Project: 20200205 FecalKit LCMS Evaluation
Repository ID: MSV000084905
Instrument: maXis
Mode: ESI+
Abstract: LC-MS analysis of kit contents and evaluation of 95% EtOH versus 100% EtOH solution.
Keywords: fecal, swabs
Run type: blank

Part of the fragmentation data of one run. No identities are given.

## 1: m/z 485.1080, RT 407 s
{"mz": [485.1086, 376.9044, 385.2515, 411.9072, 237.1297, 205.0069, 212.0347, 449.1558, 465.1399, 168.9959, 442.9253, 279.8076, 429.2817, 220.9043], "height": [100.0, 11.3, 10.5, 10.5, 9.8, 9.1, 9.1, 9.1, 9.1, 8.5, 8.5, 8.3, 7.8, 7.6]}

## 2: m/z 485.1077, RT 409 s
{"mz": [485.1095, 483.2446, 191.0493, 232.7684, 467.1933, 122.9114, 428.9277, 283.2834, 438.7419, 298.8859, 188.9040, 111.0502, 409.1133, 193.0288], "height": [100.0, 2.6, 2.1, 2.0, 1.9, 1.6, 1.5, 1.5, 1.4, 1.4, 1.3, 1.3, 1.3, 1.2]}

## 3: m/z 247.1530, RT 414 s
{"mz": [124.0604, 125.0628, 203.1227, 206.1211, 212.1263, 148.0612, 221.1350, 176.1078, 133.9689, 194.1105, 124.0399, 84.9315, 235.0974, 215.1326], "height": [100.0, 16.2, 14.0, 10.6, 10.4, 9.4, 6.0, 5.8, 4.7, 3.9, 3.7, 3.7, 3.7, 3.5]}

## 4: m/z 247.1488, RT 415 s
{"mz": [124.0607, 203.1176, 148.0661, 206.1221, 125.0675, 152.1230, 125.1100, 189.0892, 223.1326, 149.0659, 100.9423, 174.9819, 92.9777], "height": [100.0, 8.9, 8.6, 8.5, 7.6, 6.1, 4.3, 3.6, 3.6, 3.5, 3.4, 3.3, 3.1]}

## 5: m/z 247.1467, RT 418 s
{"mz": [124.0610, 125.0650, 206.1246, 221.1304, 80.9147, 224.1375, 190.1009, 143.0613, 203.2321, 183.1338, 179.0887, 203.1198, 206.9510, 165.0920], "height": [100.0, 25.4, 10.8, 8.8, 7.0, 6.2, 4.8, 4.4, 4.4, 4.3, 4.0, 4.0, 3.9, 3.7]}

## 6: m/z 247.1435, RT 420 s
{"mz": [124.0616, 148.0645, 166.1044, 214.9760, 128.9296, 130.9767, 211.0871, 204.1252, 120.0626, 222.1295, 111.8627, 189.0983, 165.0916, 124.9413], "height": [100.0, 14.0, 6.6, 5.1, 4.6, 4.5, 4.5, 4.4, 4.1, 4.1, 4.0, 4.0, 3.9, 3.6]}

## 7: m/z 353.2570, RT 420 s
{"mz": [331.2928, 353.2606, 313.2814, 113.0499, 147.0600, 295.1053, 122.0842, 295.1388, 322.2365, 285.2559, 81.0386, 138.9799, 314.2607, 167.1605], "height": [100.0, 80.4, 36.0, 25.9, 25.2, 20.8, 16.1, 14.2, 13.2, 12.6, 12.3, 12.3, 12.3, 11.4]}

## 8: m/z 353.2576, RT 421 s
{"mz": [353.2580, 331.2925, 99.0329, 332.2997, 351.1812, 129.0507, 313.2872, 297.0655, 153.1454, 203.0321, 90.9448, 221.0938, 251.2053, 114.0498], "height": [100.0, 41.7, 24.9, 22.7, 22.1, 21.3, 14.8, 14.6, 11.2, 10.9, 10.4, 10.4, 10.4, 10.1]}

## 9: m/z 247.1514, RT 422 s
{"mz": [124.0607, 247.1515, 221.1355, 189.0979, 212.1233, 164.0810, 194.1096, 204.9798, 162.0847, 171.0352, 185.0255, 169.0152, 203.1301, 143.9711], "height": [100.0, 20.6, 13.6, 12.3, 10.8, 9.7, 8.5, 7.1, 6.9, 6.9, 6.3, 6.0, 6.0, 5.8]}

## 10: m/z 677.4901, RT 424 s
{"mz": [207.0856, 267.0684, 293.0851, 229.9542, 253.0574, 540.7878, 621.0015, 85.0362, 611.0906, 317.0418, 545.2877, 609.1082, 654.2145, 181.1001], "height": [100.0, 93.6, 87.2, 82.9, 78.7, 74.4, 74.4, 72.3, 72.3, 70.2, 70.2, 68.0, 68.0, 65.9]}

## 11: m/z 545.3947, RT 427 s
{"mz": [545.4010, 543.3066, 490.9691, 199.1125, 456.0283, 370.1230, 111.0517, 271.1026, 128.9281, 369.8573, 415.3236, 501.3875, 507.0607, 331.0736], "height": [100.0, 11.0, 10.7, 10.5, 9.2, 9.0, 8.7, 8.7, 8.2, 8.2, 8.2, 8.2, 8.2, 7.9]}

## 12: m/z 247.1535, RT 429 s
{"mz": [124.0616, 125.0649, 212.1268, 185.1083, 148.0614, 247.1515, 188.9411, 203.1239, 206.1246, 194.1137, 223.0786, 176.1048, 177.1082], "height": [100.0, 17.6, 12.5, 8.9, 6.6, 6.0, 4.3, 4.2, 4.0, 3.4, 3.3, 3.0, 3.0]}

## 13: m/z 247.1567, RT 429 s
{"mz": [124.0611, 221.1394, 206.1197, 125.0594, 100.9454, 194.1173], "height": [100.0, 11.2, 8.6, 5.5, 4.1, 3.2]}

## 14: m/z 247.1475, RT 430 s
{"mz": [124.0611, 125.0667, 203.1250, 148.0655, 212.1332, 189.1009, 125.9001, 185.1070], "height": [100.0, 12.1, 11.0, 8.4, 5.6, 3.7, 3.1, 3.0]}

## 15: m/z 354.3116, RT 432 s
{"mz": [331.2931, 354.3121, 313.2809, 76.9729, 296.2701, 129.0498, 349.3075, 332.8950, 229.1227, 202.8910, 81.0388, 261.1280, 332.2925, 143.0660], "height": [100.0, 54.6, 30.6, 24.0, 23.7, 18.0, 18.0, 15.3, 12.0, 11.7, 11.1, 11.1, 11.1, 10.5]}

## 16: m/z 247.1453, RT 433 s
{"mz": [124.0611, 125.0641, 203.1237, 148.0650, 212.1223, 119.0611, 165.0965, 223.1277, 189.0949, 207.1331, 232.1275, 221.1331, 194.1110, 222.8839], "height": [100.0, 11.5, 10.1, 6.1, 5.0, 4.4, 3.9, 3.7, 3.6, 3.3, 3.3, 3.3, 3.1, 3.0]}

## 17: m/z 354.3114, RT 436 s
{"mz": [331.2932, 354.3120, 101.0107, 332.2921, 313.2766, 113.0331, 131.0633, 111.0882, 113.0471, 123.0205, 145.0767, 285.2011, 349.7792, 102.0188], "height": [100.0, 34.6, 17.5, 17.5, 16.4, 10.4, 10.1, 9.7, 9.7, 9.2, 9.2, 9.2, 9.2, 9.0]}

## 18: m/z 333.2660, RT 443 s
{"mz": [333.2682, 299.6944, 125.0392, 125.1043, 142.9810, 297.8913, 295.8828, 233.1187, 283.0301, 271.2178, 148.0611, 315.1549, 162.8900, 197.0681], "height": [100.0, 18.1, 17.4, 15.7, 13.0, 13.0, 12.6, 12.3, 12.3, 11.9, 10.9, 10.9, 10.6, 10.6]}

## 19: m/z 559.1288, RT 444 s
{"mz": [559.1262, 216.0862, 364.1357, 253.1422, 233.0674, 226.0044, 279.1049, 497.8528, 229.0341, 362.1005, 369.1678, 557.4071, 336.9902, 143.9585], "height": [100.0, 8.2, 7.8, 7.6, 7.4, 6.9, 6.5, 6.5, 6.4, 6.4, 6.4, 6.4, 6.2, 6.0]}

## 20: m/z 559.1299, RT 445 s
{"mz": [559.1306, 301.2018, 207.0153, 126.9632, 483.2441, 357.0546, 556.3965, 180.0401, 128.9310, 132.9628, 261.1001, 438.2088, 535.0926, 226.9328], "height": [100.0, 3.6, 3.4, 3.1, 2.8, 2.7, 2.7, 2.7, 2.5, 2.5, 2.5, 2.5, 2.5, 2.4]}

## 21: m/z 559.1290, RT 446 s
{"mz": [559.1282, 301.1963, 373.0960, 302.2003, 224.0494, 223.0503, 557.2974, 549.0159, 270.9771, 374.0885, 286.9889, 355.0592, 385.1288, 412.8164], "height": [100.0, 3.6, 3.1, 2.0, 1.5, 1.5, 1.4, 1.3, 1.2, 1.1, 1.1, 1.1, 1.0, 1.0]}

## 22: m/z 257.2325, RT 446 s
{"mz": [257.2333, 83.0555, 97.0723, 89.0284, 135.0905, 103.0452, 181.1377, 80.9163, 136.0953, 197.0918, 95.0581, 115.9342, 173.1300, 177.0687], "height": [100.0, 16.7, 13.7, 12.2, 11.9, 10.2, 6.7, 6.5, 5.4, 5.3, 5.1, 4.9, 4.9, 4.9]}

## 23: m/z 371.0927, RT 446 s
{"mz": [355.0607, 356.0629, 285.9963, 369.1861, 266.9828, 250.9507, 299.0553, 267.9872, 284.9984, 369.2550, 357.0577, 162.9570, 358.0563, 100.8865], "height": [100.0, 42.0, 36.7, 25.3, 24.3, 19.6, 18.8, 18.2, 16.1, 13.7, 13.5, 12.7, 12.5, 10.6]}

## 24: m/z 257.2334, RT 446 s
{"mz": [257.2339, 85.0689, 103.0480, 83.0542, 97.0349, 131.0798, 83.0180, 87.0107, 125.0683, 177.0716, 97.0713, 187.1455, 87.0510, 137.1042], "height": [100.0, 16.3, 7.0, 5.8, 5.8, 5.7, 3.9, 3.8, 3.5, 3.5, 3.3, 3.3, 3.2, 3.0]}

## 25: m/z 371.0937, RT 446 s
{"mz": [355.0627, 266.9868, 284.9942, 369.1781, 371.0932, 265.0054, 369.3054, 356.0560, 250.9601, 369.1352, 357.0613, 267.9868, 281.0396, 238.0969], "height": [100.0, 60.4, 35.3, 21.9, 20.7, 17.9, 17.7, 15.3, 14.8, 14.6, 14.4, 13.9, 12.7, 11.8]}

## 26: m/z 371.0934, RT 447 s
{"mz": [355.0620, 357.0645, 369.1707, 284.9983, 266.9848, 356.0620, 265.0031, 178.9462, 237.0943, 281.0360, 251.9537, 208.0909, 258.9955, 177.0462], "height": [100.0, 24.3, 21.7, 20.3, 20.0, 19.1, 15.7, 14.8, 14.3, 13.6, 12.4, 11.0, 11.0, 10.0]}

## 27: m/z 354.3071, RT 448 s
{"mz": [331.2941, 117.0463, 313.2776, 113.0512, 99.0311, 147.0621, 332.3000, 149.0632, 121.0383, 222.8747, 159.1013, 90.9501, 311.1360, 352.0048], "height": [100.0, 27.0, 27.0, 22.9, 19.1, 15.2, 12.6, 12.3, 12.0, 12.0, 11.7, 11.4, 11.4, 11.4]}

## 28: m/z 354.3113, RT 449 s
{"mz": [331.2919, 354.3063, 313.2794, 113.0513, 315.1895, 308.1573, 215.1102, 76.9901, 111.0349, 123.0986, 121.0398, 129.0488, 295.1056, 113.0318], "height": [100.0, 26.7, 20.5, 15.1, 11.2, 10.6, 10.1, 9.5, 8.6, 8.6, 8.4, 8.4, 8.4, 8.0]}

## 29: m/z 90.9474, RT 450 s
{"mz": [87.9738, 79.9652, 84.4506], "height": [100.0, 17.6, 11.8]}

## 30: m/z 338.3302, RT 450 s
{"mz": [338.3340, 97.0362, 123.0910, 80.9166, 81.0373, 257.1472, 121.0727, 167.0217, 156.1196, 336.3595, 262.2359, 112.9342, 113.0685, 172.9648], "height": [100.0, 20.9, 20.7, 12.0, 10.9, 10.2, 9.3, 9.3, 9.1, 8.9, 8.7, 8.2, 8.2, 8.0]}

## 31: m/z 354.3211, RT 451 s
{"mz": [331.2925, 74.9926, 214.8603, 131.0617, 332.1302, 313.2810, 133.0388, 331.2549, 292.1521, 113.0507, 352.2024, 213.0229, 291.1444, 149.0830], "height": [100.0, 23.0, 12.9, 11.2, 11.2, 11.0, 9.7, 9.7, 8.4, 8.2, 7.8, 7.2, 7.2, 7.0]}

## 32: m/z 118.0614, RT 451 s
{"mz": [118.0593, 76.9022, 100.9283], "height": [100.0, 10.1, 5.5]}

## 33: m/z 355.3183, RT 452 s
{"mz": [331.2919, 332.2985, 99.0348, 80.9160, 313.2742, 353.2489, 167.0098, 114.0531, 129.0490, 314.2939, 93.0400, 83.0551, 227.0837, 131.0659], "height": [100.0, 36.5, 18.0, 14.8, 12.3, 11.4, 11.0, 9.7, 9.7, 9.7, 9.3, 9.1, 8.5, 8.3]}

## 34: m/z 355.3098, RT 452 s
{"mz": [331.2912, 313.2773, 332.2928, 101.0154, 314.2878, 147.0599, 81.0384, 99.0357, 113.0482, 295.2678, 103.0115, 129.0464, 349.2969, 75.9953], "height": [100.0, 39.0, 29.7, 21.4, 18.5, 16.4, 15.2, 14.0, 13.8, 13.8, 12.8, 12.4, 12.4, 11.6]}

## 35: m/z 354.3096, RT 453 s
{"mz": [354.3105, 331.2925, 332.3037, 99.0303, 313.2878, 333.2834, 236.0814, 137.1048, 97.0592, 117.0522, 242.8351, 251.2649, 331.2518, 181.0334], "height": [100.0, 68.4, 25.2, 23.6, 23.1, 14.3, 12.2, 11.5, 10.6, 10.6, 10.6, 10.4, 9.7, 9.2]}

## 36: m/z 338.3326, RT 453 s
{"mz": [338.3311, 321.3049, 280.1468, 100.0452, 97.0355, 109.0748, 179.1582, 187.1763, 222.9404, 223.1977, 292.1851, 135.0948, 252.0825, 108.0617], "height": [100.0, 39.9, 24.6, 21.3, 19.3, 13.9, 13.6, 13.6, 12.5, 11.9, 11.6, 11.0, 11.0, 10.5]}

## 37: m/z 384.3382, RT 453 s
{"mz": [338.3318, 111.0532, 149.1121, 93.0407, 303.2916, 100.0455, 114.0639, 123.0534, 81.0438, 154.0432, 80.9167, 213.0739, 129.0674, 340.3381], "height": [100.0, 24.6, 21.6, 21.1, 18.8, 17.5, 15.7, 12.4, 11.9, 10.2, 9.9, 9.9, 9.4, 9.4]}

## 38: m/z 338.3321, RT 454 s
{"mz": [338.3307, 114.0648, 82.9201, 126.0716, 83.0571, 111.0904, 138.1149, 98.0387, 218.9105, 95.0549, 235.1223, 329.1104, 185.1768, 115.9954], "height": [100.0, 13.0, 12.3, 10.2, 9.9, 9.9, 9.2, 7.8, 7.8, 7.4, 7.3, 7.1, 6.9, 6.7]}

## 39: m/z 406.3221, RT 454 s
{"mz": [406.3203, 360.3130, 177.0752, 288.0958, 206.9794, 248.9704, 193.0289, 264.1887, 335.1499, 110.0750, 249.1319, 391.3521, 151.1252, 300.1311], "height": [100.0, 31.9, 23.8, 18.9, 15.3, 13.0, 12.7, 12.1, 12.1, 11.7, 11.7, 11.7, 11.4, 11.4]}

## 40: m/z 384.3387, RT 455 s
{"mz": [338.3336, 339.3367, 337.3214, 254.2354, 135.0957, 171.0813, 331.1873, 321.3056, 100.0468, 240.2187, 382.3061, 144.0241, 309.0326, 251.0938], "height": [100.0, 19.0, 7.9, 7.1, 6.2, 5.9, 5.6, 5.5, 5.4, 5.4, 5.4, 5.2, 5.2, 5.1]}

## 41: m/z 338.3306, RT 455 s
{"mz": [338.3333, 321.3057, 83.0532, 95.0539, 135.0919, 303.2958, 276.0118, 278.0271, 279.1512, 136.1038, 198.8495, 181.1297, 107.0630, 151.1241], "height": [100.0, 15.7, 13.7, 13.0, 11.0, 10.0, 8.9, 8.0, 7.6, 7.4, 6.9, 6.4, 6.0, 6.0]}

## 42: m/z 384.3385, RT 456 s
{"mz": [338.3340, 339.3384, 321.2973, 322.3035, 268.2457, 223.0754, 93.0430, 114.1095, 123.0537, 125.0031, 114.0647, 199.1504, 85.0703, 235.9447], "height": [100.0, 23.3, 18.8, 17.6, 10.1, 9.3, 8.7, 8.3, 7.9, 7.9, 7.8, 7.8, 7.6, 7.6]}

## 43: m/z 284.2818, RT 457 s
{"mz": [284.2820, 80.9166, 97.0744, 165.0637, 249.1797, 148.9132, 247.2236, 140.9293, 241.8462, 123.0155, 109.0726, 211.0815, 282.2745, 130.0959], "height": [100.0, 17.9, 9.3, 7.3, 7.0, 6.8, 6.8, 6.6, 6.3, 6.1, 5.4, 5.4, 5.2, 4.8]}

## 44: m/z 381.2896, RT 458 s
{"mz": [381.2894, 209.0592, 345.2128, 80.9128, 379.1809, 338.3267, 360.0219, 322.1473, 279.1034, 165.0436, 286.1608, 123.0173, 196.9836, 361.1874], "height": [100.0, 20.4, 16.4, 16.2, 13.8, 13.5, 12.7, 12.5, 11.1, 10.6, 10.6, 10.3, 10.3, 10.3]}

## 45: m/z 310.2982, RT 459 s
{"mz": [310.2972, 83.0536, 293.2806, 128.0792, 265.1156, 181.0612, 207.0782, 214.9842, 97.0720, 119.0581, 109.0735, 195.0702, 267.1388, 242.2313], "height": [100.0, 26.5, 21.1, 20.1, 17.0, 15.6, 15.6, 15.6, 15.3, 14.3, 13.9, 13.6, 13.6, 12.9]}

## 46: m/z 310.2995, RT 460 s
{"mz": [310.2990, 293.2741, 109.0744, 275.2578, 111.0537, 135.0894, 139.0855, 123.0932, 93.0381, 149.1130, 83.0536, 111.0893, 294.2762, 85.0704], "height": [100.0, 23.5, 14.7, 10.6, 10.4, 10.2, 8.4, 7.8, 7.7, 7.3, 6.9, 6.9, 5.4, 4.4]}

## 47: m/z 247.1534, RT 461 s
{"mz": [124.0610, 247.1520, 148.0637, 165.0947, 125.0626, 179.0665, 206.1201], "height": [100.0, 14.4, 14.0, 6.4, 5.6, 3.3, 3.3]}

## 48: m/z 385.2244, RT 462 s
{"mz": [338.3299, 97.0357, 339.3452, 235.9364, 345.0349, 326.0994, 139.0775, 269.0220, 366.3225, 80.9146, 368.2358, 195.0775, 281.9763, 325.1552], "height": [100.0, 80.8, 53.2, 37.6, 37.6, 34.0, 33.0, 33.0, 33.0, 31.2, 31.2, 30.3, 30.3, 30.3]}

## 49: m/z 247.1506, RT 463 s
{"mz": [124.0620, 247.1538, 148.0670, 176.1036, 80.9167, 143.9566, 221.1302, 125.0639, 213.1094, 162.0850, 165.0895, 83.0294, 224.1415], "height": [100.0, 18.3, 14.7, 8.0, 5.7, 4.8, 4.7, 4.5, 4.2, 3.8, 3.8, 3.5, 3.3]}

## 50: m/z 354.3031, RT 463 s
{"mz": [331.2899, 313.2856, 314.2819, 113.0524, 117.0479, 123.0153, 333.2850, 349.3026, 135.0641, 184.0273, 332.3125, 295.1926, 201.1534, 296.1454], "height": [100.0, 26.5, 25.0, 24.8, 14.5, 11.0, 11.0, 11.0, 10.5, 9.4, 9.2, 9.0, 8.8, 8.6]}

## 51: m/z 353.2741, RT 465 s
{"mz": [331.2948, 313.2816, 97.0705, 113.0529, 76.9757, 332.2937, 314.2916, 331.2599, 351.1706, 353.2721, 155.0782, 74.9937, 143.0622, 251.1771], "height": [100.0, 33.3, 14.6, 13.7, 12.7, 12.2, 11.8, 11.3, 8.6, 7.9, 7.2, 7.0, 7.0, 7.0]}

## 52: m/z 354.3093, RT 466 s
{"mz": [331.2926, 332.2958, 313.2825, 354.3127, 76.9729, 99.0331, 295.2739, 314.2852, 333.2981, 349.3048, 223.0802, 163.0896, 103.0294, 269.2114], "height": [100.0, 45.2, 43.8, 34.1, 17.3, 16.5, 13.6, 12.9, 12.6, 10.5, 8.7, 8.0, 7.8, 7.5]}

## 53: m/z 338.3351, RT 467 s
{"mz": [338.3330, 321.3015, 83.0552, 97.0724, 268.2532, 198.1602, 185.1598, 322.3083, 304.2908, 219.1137, 109.0784, 114.0621, 177.1391, 303.2907], "height": [100.0, 23.3, 21.2, 15.2, 13.8, 11.5, 10.4, 10.4, 10.0, 9.4, 8.7, 8.7, 8.1, 7.7]}

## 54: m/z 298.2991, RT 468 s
{"mz": [298.2997, 83.0593, 275.1749, 186.0873, 113.0331, 251.9086, 147.0901, 263.2179, 268.9859, 100.0489, 124.9968, 254.2587, 115.0493, 165.1024], "height": [100.0, 16.0, 13.7, 13.4, 11.1, 10.6, 10.3, 10.3, 10.3, 9.5, 9.5, 9.5, 9.3, 8.8]}

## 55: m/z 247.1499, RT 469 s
{"mz": [124.0611, 247.1535, 148.0647, 125.0639, 165.0930, 206.1218, 186.1190, 189.0871], "height": [100.0, 11.5, 10.4, 5.9, 5.8, 3.9, 3.7, 3.4]}

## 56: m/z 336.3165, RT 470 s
{"mz": [336.3157, 123.0899, 97.0699, 319.2916, 109.0723, 321.3064, 193.1408, 226.1971, 137.1108, 301.2849, 95.0582, 135.0941, 115.0702, 320.2902], "height": [100.0, 52.9, 48.9, 40.4, 40.1, 34.0, 33.1, 29.8, 28.3, 25.5, 23.1, 23.1, 21.9, 21.6]}

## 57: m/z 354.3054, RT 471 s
{"mz": [331.2928, 295.2727, 314.2844, 129.0476, 313.2888, 193.0634, 131.0656, 85.0145, 117.0454, 349.2997, 264.1335, 294.2299, 130.0469, 289.2439], "height": [100.0, 21.1, 20.9, 16.8, 14.4, 13.5, 12.7, 12.2, 12.2, 11.9, 11.7, 11.1, 10.6, 10.6]}

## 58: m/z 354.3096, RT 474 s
{"mz": [331.2918, 313.2805, 354.3083, 332.2915, 99.0342, 113.0499, 297.8250, 237.0906, 181.0628, 101.0298, 114.0483, 131.0696, 195.0744, 147.0609], "height": [100.0, 60.0, 46.8, 37.5, 27.2, 25.5, 15.0, 14.7, 12.0, 11.5, 11.5, 11.0, 11.0, 10.5]}

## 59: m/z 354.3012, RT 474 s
{"mz": [331.2943, 99.0332, 354.3062, 113.0499, 101.0142, 183.0481, 332.2951, 131.0599, 89.0103, 313.2772, 333.2989, 209.2144, 239.2174, 165.1447], "height": [100.0, 72.2, 45.9, 33.8, 25.1, 21.6, 21.1, 18.9, 18.1, 18.1, 13.2, 12.7, 12.7, 12.4]}

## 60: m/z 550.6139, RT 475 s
{"mz": [365.1893, 195.0825, 175.0067, 329.0065, 298.3060, 300.9597, 494.9641, 459.0645, 533.4127, 208.8699, 247.1491, 432.3355, 185.0617, 209.0647], "height": [100.0, 76.1, 62.7, 62.7, 61.2, 61.2, 56.7, 53.7, 53.7, 52.2, 52.2, 52.2, 49.3, 49.3]}

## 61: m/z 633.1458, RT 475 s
{"mz": [633.1487, 597.4250, 295.1426, 85.0675, 209.0221, 357.0573, 389.7771, 443.2425, 325.1488, 206.8805, 196.0515, 571.5477, 631.5248, 501.2086], "height": [100.0, 16.7, 15.8, 13.3, 13.0, 12.7, 12.4, 11.6, 11.0, 10.4, 9.9, 9.9, 9.9, 9.6]}

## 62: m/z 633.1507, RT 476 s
{"mz": [633.1481, 496.2266, 308.2838, 371.0904, 349.1570, 585.4589, 98.8924, 162.8848, 186.8766, 246.0192, 433.2656, 167.0372, 348.2429, 358.9050], "height": [100.0, 5.2, 4.9, 4.8, 4.4, 4.4, 4.3, 4.3, 4.2, 4.2, 4.2, 4.1, 4.1, 4.0]}

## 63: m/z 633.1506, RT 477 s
{"mz": [633.1494, 373.0845, 349.1521, 374.0949, 371.0882, 447.1113, 353.1804, 245.0520, 225.0465, 80.9141, 209.0095, 355.0585, 630.4989, 311.9296], "height": [100.0, 5.8, 3.3, 3.2, 2.9, 2.6, 2.5, 2.4, 2.2, 2.1, 2.0, 2.0, 2.0, 1.9]}

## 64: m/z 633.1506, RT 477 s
{"mz": [633.1507, 371.0940, 374.0962, 355.0600, 357.0596, 375.0881, 373.0916, 245.8232, 301.0501, 281.0369, 447.1166, 371.7597, 332.1111, 448.1003], "height": [100.0, 5.2, 2.7, 2.6, 2.3, 1.8, 1.7, 1.6, 1.6, 1.4, 1.2, 1.1, 1.1, 1.1]}

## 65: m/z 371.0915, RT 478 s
{"mz": [355.0605, 284.9977, 266.9841, 369.1814, 356.0592, 371.0862, 165.1412, 278.9650, 181.0601, 137.0303, 296.9981, 305.2012, 313.2921, 91.0268], "height": [100.0, 48.3, 34.9, 25.0, 19.2, 16.8, 16.4, 16.1, 15.1, 12.0, 12.0, 11.6, 11.6, 11.3]}

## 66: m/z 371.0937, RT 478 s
{"mz": [355.0625, 266.9860, 284.9937, 267.9841, 369.1826, 138.8786, 357.0593, 358.0630, 132.9919, 195.0841, 281.0385, 369.2785, 130.0317, 76.9731], "height": [100.0, 50.2, 33.8, 27.8, 20.4, 18.6, 16.7, 12.9, 12.4, 12.4, 11.3, 10.8, 10.6, 10.3]}

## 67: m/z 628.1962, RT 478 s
{"mz": [371.0931, 355.0614, 223.0475, 225.0258, 445.1210, 373.0836, 284.9961, 299.0524, 356.0569, 372.0885, 281.0385, 224.0504, 266.9860, 446.1123], "height": [100.0, 84.3, 79.4, 41.3, 38.1, 31.6, 31.4, 31.0, 31.0, 30.2, 29.7, 29.1, 28.9, 19.6]}

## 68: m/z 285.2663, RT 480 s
{"mz": [285.2686, 167.0866, 85.0661, 83.0516, 151.0849, 221.1898, 115.0501, 103.0487, 150.9068, 255.1030, 97.0667, 123.0972, 111.0483, 197.0934], "height": [100.0, 12.5, 10.3, 9.3, 8.9, 8.9, 8.5, 8.3, 7.7, 7.7, 7.3, 7.3, 7.1, 6.5]}

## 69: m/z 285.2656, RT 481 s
{"mz": [285.2649, 177.1401, 103.0521, 107.9374, 199.8835, 152.1277, 123.0892, 207.0345, 125.1023, 119.0600, 99.0518, 145.0986, 80.9155, 97.0370], "height": [100.0, 12.5, 11.1, 11.1, 10.5, 9.8, 9.6, 9.6, 9.0, 8.8, 8.4, 7.5, 7.3, 7.1]}

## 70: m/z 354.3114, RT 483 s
{"mz": [331.2921, 354.3120, 313.2730, 99.0333, 295.2682, 113.0548, 332.2911, 117.0454, 129.0497, 314.2881, 311.2636, 163.0964, 74.9941, 308.8853], "height": [100.0, 70.6, 49.1, 37.5, 28.9, 25.7, 23.6, 20.7, 17.8, 17.6, 17.1, 14.2, 13.6, 13.4]}

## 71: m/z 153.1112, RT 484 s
{"mz": [125.0798, 106.0342, 123.0653], "height": [100.0, 53.7, 46.3]}

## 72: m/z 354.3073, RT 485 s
{"mz": [331.2929, 313.2808, 113.0499, 131.0582, 354.3114, 332.2933, 99.0332, 129.0503, 85.0140, 147.0607, 76.9748, 123.0118, 197.1035, 221.1755], "height": [100.0, 45.1, 35.6, 32.2, 26.1, 21.0, 20.4, 19.5, 18.4, 14.4, 11.8, 11.5, 11.5, 11.5]}

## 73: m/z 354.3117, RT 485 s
{"mz": [331.2924, 313.2772, 354.3091, 332.3042, 295.2731, 74.9921, 89.0099, 113.0546, 352.1704, 101.0150, 94.9860, 145.0774, 333.3071, 123.0471], "height": [100.0, 41.1, 39.3, 22.9, 22.0, 16.6, 16.6, 16.0, 12.1, 11.9, 11.7, 11.2, 10.4, 9.6]}

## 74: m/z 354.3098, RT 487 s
{"mz": [331.2927, 354.3091, 313.2794, 332.2925, 99.0324, 131.0636, 76.9738, 314.2646, 239.1989, 163.0530, 93.0052, 352.3432, 107.0268, 227.1677], "height": [100.0, 89.2, 74.5, 46.6, 33.9, 22.6, 18.2, 17.4, 14.7, 14.5, 13.7, 13.2, 12.9, 12.6]}

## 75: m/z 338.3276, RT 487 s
{"mz": [338.3320, 114.0634, 260.0517, 321.3091, 149.1094, 303.2881, 241.2173, 221.0262, 83.0556, 163.0487, 153.0300, 268.2448, 86.0297, 115.0485], "height": [100.0, 13.6, 11.7, 11.3, 11.0, 10.0, 9.5, 9.4, 9.2, 8.0, 7.9, 7.1, 6.4, 6.4]}

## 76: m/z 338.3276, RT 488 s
{"mz": [338.3322, 321.3030, 303.3015, 184.1540, 149.1142, 322.3068, 80.9185, 111.0895, 83.0558, 240.2670, 281.1253, 85.0693, 99.0573, 109.0759], "height": [100.0, 29.2, 8.2, 7.7, 7.1, 6.7, 6.4, 5.9, 5.6, 5.3, 5.2, 5.0, 4.9, 4.9]}

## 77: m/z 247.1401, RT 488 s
{"mz": [124.0612, 125.0640, 165.0912, 148.0616], "height": [100.0, 10.2, 8.1, 6.2]}

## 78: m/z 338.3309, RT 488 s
{"mz": [338.3332, 321.3069, 121.0741, 303.2955, 97.0362, 107.0574, 318.8706, 128.0844, 336.1771, 111.0500, 261.1254, 149.1087, 184.8691, 163.1270], "height": [100.0, 14.0, 9.1, 9.1, 8.8, 8.3, 7.3, 7.1, 6.8, 6.4, 6.2, 5.7, 5.7, 4.9]}

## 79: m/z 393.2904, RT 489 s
{"mz": [149.0002, 393.2889, 167.0086, 391.2251, 353.2939, 114.1064, 217.1045, 279.1028, 377.2081, 109.0346, 265.0979, 349.0805, 375.2510, 204.9691], "height": [100.0, 100.0, 23.1, 22.4, 17.5, 14.2, 12.2, 12.2, 12.2, 11.9, 11.9, 11.9, 11.9, 11.6]}

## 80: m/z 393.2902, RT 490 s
{"mz": [149.0012, 393.2903, 167.0150, 113.1057, 150.0092, 80.9142, 221.0599, 203.0515, 317.1865, 237.0455, 335.1637, 107.9377, 195.0724, 223.0790], "height": [100.0, 53.4, 20.5, 17.9, 10.4, 8.3, 5.9, 4.9, 4.9, 4.8, 4.8, 4.7, 4.7, 4.7]}

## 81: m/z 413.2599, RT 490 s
{"mz": [413.2606, 411.2005, 184.8686, 123.0573, 411.3946, 301.1379, 157.1036, 199.0377, 187.0833, 302.1298, 82.9134, 411.2998, 211.0761, 210.9732], "height": [100.0, 10.1, 6.0, 5.6, 5.3, 5.2, 5.1, 5.0, 4.8, 4.8, 4.5, 4.5, 4.4, 3.9]}

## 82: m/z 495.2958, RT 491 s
{"mz": [495.2947, 226.9484, 300.8002, 195.0527, 146.0865, 164.0226, 329.1509, 295.0984, 457.3648, 251.7946, 353.1155, 99.0147, 453.9520, 139.0500], "height": [100.0, 10.9, 10.0, 9.2, 8.5, 8.5, 7.7, 7.5, 7.5, 7.1, 7.1, 7.0, 6.8, 6.4]}

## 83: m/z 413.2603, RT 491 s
{"mz": [413.2602, 124.0613, 411.1857, 411.1550, 124.0243, 123.0199, 284.7997, 173.0036, 181.1091, 317.9979, 140.0535, 305.1613, 395.3026, 80.9162], "height": [100.0, 12.3, 11.2, 8.9, 7.2, 6.4, 5.8, 5.7, 5.7, 5.7, 5.5, 5.4, 5.4, 5.2]}

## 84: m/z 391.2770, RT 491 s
{"mz": [149.0012, 167.0117, 150.0058, 80.9171, 389.2936, 107.9365, 281.1635, 237.0921, 258.0306, 242.8269, 158.0605, 265.0927, 357.0392, 346.7691], "height": [100.0, 39.4, 14.6, 13.2, 11.7, 11.5, 7.2, 6.5, 6.4, 6.2, 6.0, 5.8, 5.8, 5.7]}

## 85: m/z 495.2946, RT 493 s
{"mz": [495.2978, 177.0208, 493.2351, 255.1995, 161.0334, 204.9654, 94.0090, 181.0633, 123.0168, 398.9764, 418.9716, 493.2916, 142.9094, 368.7888], "height": [100.0, 18.3, 14.0, 11.8, 11.6, 11.6, 11.3, 11.0, 10.5, 10.5, 10.5, 10.5, 10.2, 10.2]}

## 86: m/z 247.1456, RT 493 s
{"mz": [124.0615, 148.0622, 125.0664], "height": [100.0, 10.6, 4.3]}

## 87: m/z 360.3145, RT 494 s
{"mz": [360.3138, 80.9168, 190.8855, 87.0020, 323.2529, 145.0754, 315.1078, 145.0393, 151.0084, 358.1556, 214.0636, 343.1926, 209.0990, 358.1172], "height": [100.0, 19.1, 13.3, 11.3, 11.3, 10.4, 10.4, 9.9, 9.3, 9.0, 7.0, 7.0, 5.5, 4.9]}

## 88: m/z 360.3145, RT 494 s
{"mz": [360.3127, 80.9193, 184.8674, 122.0662, 315.1465, 124.0452, 155.0420, 179.0494, 123.0159, 111.0537, 243.0963, 265.1255, 107.9368, 350.7314], "height": [100.0, 21.0, 16.3, 8.3, 8.0, 7.8, 7.8, 7.6, 7.4, 7.2, 7.0, 6.8, 6.6, 6.6]}

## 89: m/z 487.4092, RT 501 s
{"mz": [487.4034, 123.0461, 203.0429, 102.0638, 251.0720, 137.0316, 84.9961, 137.0693, 209.0617, 133.0735, 184.8643, 349.9660, 269.1231, 232.9837], "height": [100.0, 15.2, 11.4, 11.1, 11.1, 10.9, 9.5, 9.5, 9.5, 9.3, 8.9, 8.9, 8.4, 8.2]}

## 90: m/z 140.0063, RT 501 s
{"mz": [140.0079, 80.9179, 82.9139], "height": [100.0, 13.9, 7.3]}

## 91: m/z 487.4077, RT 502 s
{"mz": [487.4107, 302.8005, 241.0899, 181.0580, 195.0785, 316.7726, 284.2502, 485.3799, 385.3052, 231.0095, 323.1396, 123.0928, 171.0653, 226.8636], "height": [100.0, 11.8, 8.2, 8.0, 7.5, 7.5, 7.3, 7.3, 7.1, 7.0, 7.0, 6.8, 6.4, 6.4]}
